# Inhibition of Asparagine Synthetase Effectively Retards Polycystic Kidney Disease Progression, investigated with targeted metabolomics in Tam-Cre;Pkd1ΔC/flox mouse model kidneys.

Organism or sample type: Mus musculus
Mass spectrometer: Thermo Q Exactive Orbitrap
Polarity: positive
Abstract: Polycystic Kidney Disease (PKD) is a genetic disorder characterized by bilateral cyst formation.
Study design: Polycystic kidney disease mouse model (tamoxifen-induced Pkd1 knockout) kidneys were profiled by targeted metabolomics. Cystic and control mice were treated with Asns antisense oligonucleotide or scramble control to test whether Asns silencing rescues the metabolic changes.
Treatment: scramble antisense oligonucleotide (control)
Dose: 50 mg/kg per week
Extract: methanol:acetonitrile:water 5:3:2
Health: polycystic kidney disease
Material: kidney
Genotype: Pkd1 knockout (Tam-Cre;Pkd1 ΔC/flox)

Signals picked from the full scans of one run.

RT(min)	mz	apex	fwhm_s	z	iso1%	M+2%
2.44	530.288	7.3e4	2	-	-	-
2.44	398.363	7.0e4	5	-	-	-
2.44	528.309	6.5e4	3	-	-	-
2.44	702.500	6.3e4	1	-	-	-
2.44	560.379	8.0e5	1	1	33	-
2.44	565.335	1.9e5	1	1	33	-
2.44	663.393	1.3e5	1	-	-	-
2.44	186.981	1.3e5	27	-	-	-
2.44	134.071	9.1e4	14	-	-	-
2.44	305.269	9.0e4	4	-	-	-
2.44	371.101	8.3e4	5	-	-	-
2.44	119.082	6.2e4	12	-	-	-
2.44	756.521	5.8e4	1	-	-	-
2.44	712.495	5.1e4	2	-	-	-
2.45	614.448	1.1e5	1	-	-	-
2.45	706.474	9.9e4	1	-	-	-
2.45	810.558	6.4e4	1	-	-	-
2.45	483.375	6.0e4	4	-	-	-
2.45	424.327	6.9e4	2	-	-	-
2.46	516.353	9.2e5	1	1	29	-
2.46	521.309	4.2e5	1	1	25	-
2.46	570.421	1.6e5	2	-	-	-
2.46	952.578	1.0e5	1	1	60	-
2.46	690.482	5.4e4	2	2	74	-
2.46	502.293	8.3e5	4	1	32	5
2.46	380.301	1.6e5	2	-	-	-
2.46	908.552	1.6e5	1	1	65	-
2.46	662.448	1.5e5	1	-	-	-
2.46	385.256	1.3e5	2	-	-	-
2.46	278.610	6.6e4	3	-	-	-
2.47	98.512	1.5e6	6	-	-	-
2.47	472.327	1.0e6	1	1	25	-
2.47	477.282	6.4e5	1	1	24	-
2.47	526.395	2.1e5	1	-	-	-
2.47	327.251	2.0e5	4	-	-	-
2.47	722.505	1.5e5	2	-	-	-
2.47	531.350	1.2e5	1	-	-	-
2.47	524.275	1.1e5	4	-	-	-
2.47	299.258	8.4e4	2	-	-	-
2.47	283.263	7.4e4	3	-	-	-
2.47	705.487	7.1e4	1	-	-	-
2.47	869.481	6.8e4	1	-	-	-
2.47	175.098	2.0e5	1	-	-	-
2.47	618.421	1.9e5	2	1	38	-
2.47	482.369	1.7e5	2	-	-	-
2.47	864.526	1.6e5	2	1	63	-
2.47	487.324	1.5e5	1	-	-	-
2.47	108.056	9.3e4	2	-	-	-
2.47	272.258	8.6e4	2	-	-	-
2.47	111.522	8.5e4	3	-	-	-
2.47	147.067	6.6e4	4	-	-	-
2.47	216.124	6.5e4	2	-	-	-
2.47	214.109	5.4e4	2	-	-	-
2.47	428.301	5.2e5	2	1	28	-
2.47	433.256	4.6e5	2	1	26	-
2.47	90.008	5.9e4	6	-	-	-
2.48	315.174	2.9e5	1	-	-	-
2.48	443.298	2.6e5	1	1	24	-
2.48	438.343	1.8e5	1	-	-	-
2.48	820.500	1.7e5	1	1	51	-
2.48	678.479	1.5e5	2	1	51	-
2.48	683.474	7.8e4	1	-	-	-
2.48	441.189	6.5e4	1	-	-	-
2.48	425.215	8.4e5	2	1	22	-
2.48	399.272	4.0e5	1	1	18	-
2.48	355.245	2.9e5	1	-	-	-
2.48	634.453	2.7e5	2	1	34	-
2.48	574.395	2.4e5	1	1	43	-
2.48	776.474	1.8e5	1	1	56	-
2.48	394.316	1.8e5	1	-	-	-
2.48	440.385	1.4e5	1	-	-	-
2.48	448.291	8.9e4	2	-	-	-
2.48	639.408	8.6e4	1	-	-	-
2.48	661.461	5.9e4	1	-	-	-
2.48	336.274	5.5e4	2	-	-	-
2.49	389.230	2.8e5	1	1	26	-
2.49	590.426	2.7e5	2	1	36	-
2.49	384.274	2.4e5	1	-	-	-
2.49	732.447	1.4e5	1	1	45	-
2.49	350.290	1.0e5	1	-	-	-
2.49	595.382	8.1e4	2	-	-	-
2.49	530.369	1.8e5	2	1	47	-
2.50	144.982	8.2e5	22	-	-	-
2.50	546.400	2.9e5	2	1	30	-
2.50	586.453	9.5e4	1	-	-	-
2.50	551.356	9.3e4	2	-	-	-
2.50	617.434	8.2e4	1	-	-	-
2.50	688.421	6.7e4	1	-	-	-
2.51	502.374	2.7e5	2	1	36	-
2.51	637.494	2.7e5	2	1	44	-
2.51	507.329	2.3e5	2	1	24	-
2.51	659.476	1.6e5	1	1	50	-
2.51	491.298	1.3e5	2	-	-	-
2.51	595.421	9.4e4	1	2	78	-
2.51	111.020	1.1e6	4	-	-	-
2.51	458.348	3.4e5	2	1	31	-
2.51	352.230	2.8e5	2	1	20	-
2.51	463.303	2.6e5	2	1	29	-
2.51	414.321	2.1e5	2	1	24	-
2.51	486.343	1.9e5	2	1	29	-
2.51	542.426	1.6e5	1	1	18	-
2.51	597.899	6.9e4	1	-	-	-
2.51	558.403	5.6e4	5	-	-	-
2.52	190.135	3.9e5	2	-	-	-
2.52	419.277	2.4e5	2	1	25	-
2.52	573.408	1.3e5	1	2	49	-
2.52	342.337	8.9e4	5	-	-	-
2.52	163.112	7.9e4	1	-	-	-
2.52	498.400	1.7e5	3	1	35	-
2.52	551.395	1.7e5	1	2	44	-
2.52	442.316	1.5e5	2	-	-	-
2.52	375.251	1.4e5	1	-	-	-
2.52	370.295	1.0e5	2	-	-	-
2.52	447.272	9.9e4	2	-	-	-
2.52	482.369	6.2e4	2	-	-	-
2.52	438.343	5.4e4	2	-	-	-
2.53	454.374	1.5e5	4	-	-	-
2.53	104.107	1.3e5	1	-	-	-
2.53	459.329	9.0e4	2	-	-	-
2.53	128.118	9.8e5	4	-	-	-
2.53	96.068	2.8e5	5	-	-	-
2.53	135.079	1.3e5	5	-	-	-
2.53	529.382	1.2e5	2	2	78	-
2.53	531.860	8.8e4	1	-	-	-
2.53	208.156	5.6e4	13	-	-	-
2.54	410.348	1.9e5	2	-	-	-
2.54	415.303	1.7e5	2	-	-	-
2.54	214.216	9.4e4	1	-	-	-
2.54	507.369	2.1e5	2	2	56	-
2.54	371.277	1.8e5	2	-	-	-
2.54	366.321	1.5e5	2	-	-	-
2.54	509.847	1.2e5	1	2	50	-
2.54	463.131	1.1e5	1	-	-	-
2.54	480.157	7.9e4	1	-	-	-
2.54	349.295	6.5e4	2	-	-	-
2.54	533.415	6.3e4	6	-	-	-
2.55	806.062	6.9e4	6	-	-	-
2.55	485.356	2.9e5	2	2	48	-
2.55	327.251	2.0e5	2	1	19	-
2.55	487.834	1.6e5	2	2	49	-
2.55	322.295	1.2e5	2	-	-	-
2.55	99.014	7.1e4	2	-	-	-
2.56	305.269	1.2e5	2	-	-	-
2.56	531.408	1.1e6	6	1	32	4
2.56	553.390	1.0e6	6	1	33	5
2.56	463.343	3.8e5	1	2	31	-
2.56	465.820	2.6e5	1	2	49	-
2.56	569.364	1.2e5	5	1	31	-
2.56	368.352	7.7e4	6	-	-	-
2.56	812.521	7.7e4	6	-	-	-
2.56	383.101	6.7e4	5	-	-	-
2.56	514.377	5.3e4	8	-	-	-
2.56	576.466	1.5e5	5	1	35	-
2.57	443.807	1.8e5	2	2	54	-
2.57	441.330	1.5e5	2	2	50	-
2.57	302.215	1.2e5	2	-	-	-
2.57	864.625	6.8e4	1	-	-	-
2.57	536.390	5.3e4	6	-	-	-
2.57	224.056	2.8e5	1	-	-	-
2.57	819.069	5.5e4	10	-	-	-
2.58	820.600	9.9e4	1	1	56	-
2.58	421.794	8.4e4	1	-	-	-
2.58	228.232	6.8e4	2	-	-	-
2.59	776.576	1.4e5	1	-	-	-
2.59	370.295	5.5e4	1	-	-	-
2.59	378.321	2.9e5	2	1	23	-
2.59	100.063	2.8e5	2	-	-	-
2.59	107.061	2.4e5	5	-	-	-
2.59	112.063	6.0e4	8	-	-	-
2.60	600.468	1.0e6	2	1	35	6
2.60	605.424	2.6e5	2	1	44	-
2.60	118.050	5.6e4	11	-	-	-
2.60	654.332	8.7e5	1	1	27	7
2.60	428.373	7.1e5	6	1	30	5
2.60	561.397	5.7e5	2	1	33	-
2.60	637.305	4.9e5	1	1	29	-
2.60	659.288	3.5e5	1	1	43	-
2.60	732.547	3.3e5	2	1	42	-
2.60	682.363	2.3e5	2	1	44	-
2.60	737.502	1.1e5	1	-	-	-
2.60	492.364	8.5e4	2	-	-	-
2.60	577.371	7.8e4	1	-	-	-
2.60	470.350	6.6e4	7	-	-	-
2.60	528.309	5.7e4	3	-	-	-
2.60	407.655	5.1e4	1	-	-	-
2.61	98.512	1.3e6	22	-	-	-
2.61	680.348	1.9e5	1	1	29	-
2.61	218.130	8.4e4	2	-	-	-
2.61	819.574	5.7e4	17	-	-	-
2.61	202.135	5.5e5	2	1	14	-
2.61	201.127	7.5e4	1	-	-	-
2.61	517.371	7.1e5	2	1	32	-
2.61	688.521	4.2e5	2	1	37	-
2.61	693.476	1.2e5	2	-	-	-
2.61	533.345	8.8e4	2	-	-	-
2.61	540.447	7.0e4	2	-	-	-
2.62	473.345	1.5e6	2	1	22	4
2.62	644.495	7.5e5	1	1	34	8
2.62	649.450	1.7e5	1	1	42	-
2.62	496.421	1.4e5	2	1	47	-
2.62	489.319	9.3e4	2	-	-	-
2.62	111.522	7.4e4	7	-	-	-
2.62	451.363	7.1e4	3	-	-	-
2.62	383.167	6.8e4	1	-	-	-
2.62	398.233	1.2e5	2	-	-	-
2.62	407.279	1.0e5	1	-	-	-
2.63	452.395	1.5e5	2	1	30	-
2.63	74.096	1.5e6	15	-	-	-
2.63	195.123	1.2e5	3	-	-	-
2.63	409.372	7.1e4	2	-	-	-
2.63	621.397	5.2e4	1	-	-	-
2.65	380.337	1.5e6	2	1	22	3
2.65	386.296	2.4e5	2	-	-	-
2.65	478.293	1.5e5	4	1	34	-
2.65	340.348	7.2e4	4	-	-	-
2.65	256.264	5.5e4	1	-	-	-
2.65	427.245	2.5e5	1	1	31	-
2.65	454.389	2.1e5	6	1	29	-
2.65	422.290	9.3e4	1	-	-	-
2.65	569.385	7.6e4	7	-	-	-
2.65	405.263	7.6e4	1	-	-	-
2.65	342.779	5.7e4	12	-	-	-
2.66	99.014	6.3e4	5	-	-	-
2.67	777.563	7.8e4	9	-	-	-
2.67	445.293	5.4e4	4	-	-	-
2.67	360.363	1.4e6	7	1	30	4
2.67	430.389	1.5e5	5	1	27	-
2.67	407.337	1.4e5	2	-	-	-
2.67	387.268	6.5e4	2	-	-	-
2.68	128.118	1.1e6	4	-	-	-
2.68	126.103	8.4e5	7	-	-	-
2.68	748.528	5.4e5	24	-	-	-
2.68	151.098	2.9e5	7	-	-	-
2.68	406.353	8.9e4	1	-	-	-
2.68	363.310	5.4e5	2	1	28	-
2.68	408.368	2.1e5	2	1	26	-
2.68	111.522	8.0e4	2	-	-	-
2.69	300.272	1.6e5	5	-	-	-
2.69	357.240	9.6e4	2	-	-	-
2.69	401.266	5.9e4	1	-	-	-
2.69	336.311	1.4e6	2	1	17	-
2.69	319.284	7.3e5	2	1	19	-
2.69	364.342	3.0e5	2	1	21	-
2.69	362.327	1.9e5	1	-	-	-
2.70	111.020	7.6e5	14	-	-	-
2.70	70.065	2.6e5	4	-	-	-
2.70	129.122	8.9e4	1	-	-	-
2.70	746.563	7.5e4	4	-	-	-
2.70	139.123	6.7e4	3	-	-	-
2.70	817.053	5.2e4	21	-	-	-
2.70	354.246	2.7e5	2	1	21	-
2.70	275.258	8.4e4	1	-	-	-
2.71	297.240	1.6e5	2	-	-	-
2.71	702.537	1.5e5	2	1	40	-
2.71	749.531	2.6e5	25	-	-	-
2.72	658.510	3.6e5	3	1	37	9
2.72	795.574	6.0e4	42	-	-	-
2.72	216.151	8.5e4	2	-	-	-
2.72	663.466	8.3e4	3	-	-	-
2.73	427.246	1.1e5	2	-	-	-
2.73	99.014	6.7e4	2	-	-	-
2.74	614.484	7.9e5	3	1	36	8
2.74	533.280	2.3e5	2	1	53	-
2.74	352.321	7.8e4	2	-	-	-
2.74	422.348	6.6e4	1	-	-	-
2.74	816.552	5.8e4	13	-	-	-
2.74	471.329	5.7e4	2	-	-	-
2.74	619.439	2.1e5	3	1	35	-
2.74	427.303	8.5e4	1	-	-	-
2.74	469.314	6.8e4	1	-	-	-
2.74	464.358	6.6e4	1	-	-	-
2.75	575.413	4.8e5	3	1	26	-
2.75	591.387	7.7e4	2	-	-	-
2.75	383.277	7.4e4	2	-	-	-
2.75	111.522	6.8e4	3	-	-	-
2.75	99.014	6.1e4	1	-	-	-
2.75	128.118	9.7e5	3	-	-	-
2.75	300.290	6.4e4	1	-	-	-
2.75	554.463	6.0e4	3	-	-	-
2.75	794.062	5.5e4	15	1	64	-
2.75	90.008	5.3e4	5	-	-	-
2.76	531.387	6.6e5	3	-	-	-
2.76	528.438	1.2e5	3	-	-	-
2.76	316.230	2.0e5	2	1	19	-
2.77	180.138	5.7e4	8	-	-	-
2.77	487.361	1.5e6	3	1	30	5
2.77	527.435	8.5e5	3	-	-	-
2.77	102.128	5.5e5	81	-	-	-
2.77	466.410	3.2e5	3	-	-	-
2.77	532.390	2.1e5	3	-	-	-
2.77	510.436	1.6e5	3	1	23	-
2.77	400.379	1.4e5	7	-	-	-
2.77	459.308	1.1e5	2	-	-	-
2.77	111.522	8.7e4	4	-	-	-
2.77	465.379	8.7e4	3	-	-	-
2.77	770.510	8.4e4	16	-	-	-
2.77	503.335	8.2e4	3	-	-	-
2.77	547.361	7.9e4	2	-	-	-
2.77	87.064	7.2e4	43	-	-	-
2.77	99.014	6.9e4	5	-	-	-
2.77	758.570	6.5e4	19	-	-	-
2.78	422.384	3.2e5	3	-	-	-
2.78	239.149	6.2e4	6	-	-	-
2.78	415.282	7.4e4	3	-	-	-
2.79	377.326	6.1e5	4	1	22	-
2.79	448.363	1.8e5	1	-	-	-
2.79	79.029	1.0e5	41	-	-	-
2.79	425.287	1.2e6	2	1	24	-
2.79	420.332	9.1e5	2	1	23	-
2.79	421.352	1.3e5	3	-	-	-
2.79	171.138	9.1e4	2	-	-	-
2.79	445.341	9.0e4	3	-	-	-
2.79	441.261	7.6e4	2	-	-	-
2.79	75.100	6.7e4	4	-	-	-
2.79	403.305	6.5e4	1	-	-	-
2.79	446.348	6.0e4	1	-	-	-
2.79	355.282	1.1e6	4	1	19	-
2.79	350.326	9.7e5	4	1	20	-
2.79	333.300	2.4e5	4	1	22	-
2.79	195.123	1.2e5	4	-	-	-
2.79	467.414	7.9e4	3	-	-	-
2.80	110.071	1.3e6	8	-	-	-
2.80	128.118	1.2e6	6	-	-	-
2.80	101.071	1.0e6	17	-	-	-
2.80	111.092	9.1e5	10	-	-	-
2.80	100.040	2.3e5	2	-	-	-
2.80	378.358	2.2e5	4	1	28	-
2.80	108.068	1.8e5	2	-	-	-
2.80	376.342	1.3e5	4	1	32	-
2.80	117.066	1.3e5	4	-	-	-
2.80	311.256	9.5e4	3	-	-	-
2.80	423.387	8.7e4	4	-	-	-
2.80	98.080	6.6e4	5	-	-	-
2.80	112.063	6.2e4	7	-	-	-
2.80	411.172	5.4e4	4	-	-	-
2.80	464.395	5.3e4	3	-	-	-
2.81	371.256	5.8e4	4	-	-	-
2.82	181.108	7.6e4	7	-	-	-
2.82	342.246	6.9e4	2	-	-	-
2.82	554.176	3.1e5	2	1	36	23
2.82	371.101	1.0e5	2	-	-	-
2.82	559.131	9.6e4	2	-	-	-
2.82	775.547	9.2e4	25	-	-	-
2.83	411.740	9.6e4	19	-	-	-
2.83	401.283	7.9e4	4	-	-	-
2.84	768.554	1.3e6	33	-	-	-
2.84	450.379	3.8e5	2	1	22	-
2.84	368.425	1.1e5	30	-	-	-
2.84	739.511	8.7e4	14	-	-	-
2.84	399.358	8.4e4	5	-	-	-
2.84	455.334	5.4e4	2	-	-	-
2.84	97.076	1.1e6	7	-	-	-
2.84	123.079	9.9e5	3	-	-	-
2.84	126.103	9.4e5	8	-	-	-
2.84	101.035	6.5e5	8	-	-	-
2.84	121.064	1.7e5	2	-	-	-
2.84	100.063	2.5e5	2	-	-	-
2.84	111.522	6.3e4	4	-	-	-
2.85	715.214	6.6e4	15	-	-	-
2.86	769.558	5.9e5	33	-	-	-
2.86	286.229	4.4e5	2	1	20	-
2.86	269.226	3.1e5	2	1	26	-
2.86	738.507	2.1e5	14	-	-	-
2.86	255.211	6.5e4	2	-	-	-
2.86	369.384	5.1e4	9	-	-	-
2.86	499.371	8.0e4	2	-	-	-
2.87	144.982	6.5e5	5	-	-	-
2.87	477.358	8.0e4	2	-	-	-
2.88	714.214	1.3e5	14	-	-	-
2.88	176.120	7.1e4	1	-	-	-
2.90	97.076	1.0e6	4	-	-	-
2.90	368.262	7.6e4	2	-	-	-
2.90	232.182	7.4e4	2	-	-	-
2.92	182.985	4.2e5	20	-	-	-
2.92	584.473	2.7e5	4	-	-	-
2.92	804.604	5.4e4	2	-	-	-
2.93	110.071	1.0e6	2	-	-	-
2.93	111.522	5.2e4	3	-	-	-
2.93	540.447	4.9e5	3	1	30	7
2.93	256.263	2.3e5	2	1	15	-
2.93	545.403	1.2e5	4	1	45	-
2.94	462.298	7.2e4	4	1	38	-
2.95	496.421	8.5e5	4	1	30	7
2.95	501.376	3.4e5	4	1	27	-
2.95	716.552	1.4e5	2	1	37	-
2.96	123.079	9.4e5	6	-	-	-
2.96	457.350	8.5e5	4	1	29	4
2.96	98.512	7.5e5	5	-	-	-
2.96	774.543	2.0e5	28	-	-	-
2.96	480.426	7.8e4	4	-	-	-
2.96	118.050	6.5e4	2	-	-	-
2.96	454.293	6.5e4	4	-	-	-
2.96	452.395	1.1e6	4	1	26	4
2.96	151.098	3.1e5	12	-	-	-
2.96	672.526	1.6e5	2	1	47	-
2.96	282.279	1.5e5	2	1	23	-
2.97	408.368	1.0e6	4	1	22	4
2.97	436.400	1.1e5	4	1	27	-
2.97	391.342	2.0e5	4	-	-	-
2.97	414.327	1.5e5	4	-	-	-
